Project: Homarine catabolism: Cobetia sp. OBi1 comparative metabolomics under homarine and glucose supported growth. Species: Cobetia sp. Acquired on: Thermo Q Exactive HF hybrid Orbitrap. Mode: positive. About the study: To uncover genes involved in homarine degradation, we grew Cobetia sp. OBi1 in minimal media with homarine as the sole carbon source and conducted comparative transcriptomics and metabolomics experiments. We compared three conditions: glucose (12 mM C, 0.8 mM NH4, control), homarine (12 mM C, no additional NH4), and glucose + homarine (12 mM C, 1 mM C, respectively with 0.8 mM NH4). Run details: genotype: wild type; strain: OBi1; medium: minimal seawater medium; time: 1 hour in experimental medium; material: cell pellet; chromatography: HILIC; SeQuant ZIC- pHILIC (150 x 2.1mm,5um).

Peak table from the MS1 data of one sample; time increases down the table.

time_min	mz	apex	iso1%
8.54	757.017	2.9e4	-
8.54	284.133	1.9e4	-
8.54	315.158	1.1e4	-
8.54	185.076	1.0e4	-
8.54	198.113	9.4e3	-
8.54	226.129	9.0e3	-
8.54	116.985	8.9e3	-
8.54	221.122	8.2e3	-
8.54	136.112	7.9e3	-
8.56	759.014	2.4e4	-
8.56	198.097	2.2e4	-
8.56	244.080	2.2e4	-
8.56	121.051	9.0e3	-
8.56	114.987	8.1e3	-
8.56	168.123	8.0e3	-
8.58	80.948	2.9e4	-
8.58	256.264	1.2e4	-
8.58	98.091	9.7e3	-
8.58	193.095	8.3e3	-
8.59	220.118	7.0e4	-
8.59	280.150	2.6e4	-
8.59	339.345	2.5e4	-
8.59	198.124	2.1e4	-
8.59	93.045	2.0e4	-
8.59	761.011	1.7e4	-
8.59	257.074	1.3e4	-
8.59	341.174	1.2e4	-
8.59	140.057	1.2e4	-
8.59	392.288	1.1e4	-
8.59	185.165	9.2e3	-
8.59	140.986	8.2e3	-
8.59	96.922	8.1e3	-
8.61	158.154	3.4e4	-
8.61	257.153	3.2e4	-
8.61	184.072	2.7e4	-
8.61	164.057	2.0e4	-
8.61	226.108	1.3e4	-
8.61	229.199	1.1e4	-
8.61	121.076	9.7e3	-
8.61	183.169	9.3e3	-
8.61	763.008	8.7e3	-
8.61	114.105	7.7e3	-
8.63	336.326	8.2e3	-
8.64	517.119	1.3e4	-
8.64	82.945	1.2e4	-
8.66	103.051	1.8e4	-
8.66	380.067	1.7e4	-
8.66	235.092	1.7e4	-
8.66	415.212	8.7e3	-
8.66	152.070	7.8e3	-
8.68	107.071	8.1e3	-
8.69	142.080	1.7e4	-
8.69	166.086	8.7e3	-
8.69	244.129	7.9e3	-
8.71	113.079	1.3e4	-
8.71	131.084	1.2e4	-
8.71	120.066	1.1e4	-
8.71	172.097	1.1e4	-
8.73	124.076	1.2e4	-
8.73	188.128	8.2e3	-
8.73	166.098	7.8e3	-
8.74	130.065	7.6e3	-
8.80	134.096	9.1e3	-
8.81	213.094	1.3e4	-
8.81	122.060	8.8e3	-
8.81	97.051	8.4e3	-
8.83	295.129	2.8e4	-
8.83	182.033	1.2e4	-
8.83	156.138	8.8e3	-
8.83	210.058	8.3e3	-
8.85	117.102	1.1e4	-
8.86	313.983	8.3e3	-
8.88	193.134	1.3e4	-
8.88	84.045	8.5e3	-
8.88	178.058	7.9e3	-
8.89	128.048	3.5e4	-
8.89	142.080	2.1e4	-
8.89	100.051	7.8e3	-
8.89	226.053	7.5e3	-
8.91	172.153	1.2e4	-
8.91	244.264	1.0e4	-
8.91	175.054	7.9e3	-
8.91	85.051	7.7e3	-
8.93	82.049	2.3e4	-
8.93	140.011	1.2e4	-
8.93	182.190	1.0e4	-
8.94	252.144	3.9e4	-
8.94	123.080	1.6e4	-
8.94	179.064	1.5e4	-
8.94	177.087	1.3e4	-
8.94	770.087	1.1e4	-
8.96	60.058	5.1e4	-
8.96	119.069	3.4e4	-
8.96	672.278	2.2e4	-
8.96	168.158	1.3e4	-
8.96	227.085	1.1e4	-
8.96	270.118	1.1e4	-
8.96	536.166	1.0e4	-
8.96	207.124	1.0e4	-
8.96	68.050	8.7e3	-
